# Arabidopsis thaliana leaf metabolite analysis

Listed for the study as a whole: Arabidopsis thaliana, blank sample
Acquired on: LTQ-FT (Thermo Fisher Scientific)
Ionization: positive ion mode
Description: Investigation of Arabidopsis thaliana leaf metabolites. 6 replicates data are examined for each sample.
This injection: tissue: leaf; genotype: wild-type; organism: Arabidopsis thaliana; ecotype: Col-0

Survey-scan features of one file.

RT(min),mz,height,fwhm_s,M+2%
48.13,235.181,2.3e5,13,-
48.13,875.477,4.0e4,8,-
48.24,308.001,6.0e4,5,-
48.29,235.181,2.0e5,4,-
48.38,843.486,4.4e4,18,-
48.47,235.181,1.9e5,4,-
48.47,235.182,4.0e4,5,-
48.50,309.998,8.4e4,27,-
48.51,235.181,2.1e5,15,-
48.54,308.001,6.2e4,8,-
48.57,309.999,5.0e4,10,-
48.59,235.181,2.0e5,6,-
48.61,824.515,5.5e4,21,-
48.70,829.471,1.7e5,21,-
48.74,830.474,8.1e4,22,-
48.88,309.998,6.4e4,5,-
48.89,235.181,1.9e5,11,-
48.97,309.999,5.7e4,6,-
49.03,309.998,7.8e4,12,-
49.08,235.181,2.0e5,18,-
49.17,235.181,1.7e5,4,-
49.20,857.466,1.0e5,11,-
49.27,843.487,3.9e4,16,-
49.41,235.181,2.2e5,14,-
49.53,235.180,2.2e5,7,-
49.61,235.181,2.2e5,8,-
49.61,857.466,8.5e4,10,-
49.71,235.181,2.1e5,12,-
49.75,309.998,7.9e4,5,-
49.99,235.181,2.2e5,13,-
49.99,308.001,7.7e4,4,-
50.10,309.998,6.9e4,10,-
50.13,235.181,1.9e5,4,-
50.13,235.182,4.2e4,4,-
50.16,235.181,2.0e5,14,-
50.17,308.002,5.2e4,6,-
50.26,309.998,7.1e4,5,-
50.29,609.281,1.1e5,390,-
50.29,309.998,8.7e4,18,-
50.51,235.181,2.1e5,13,-
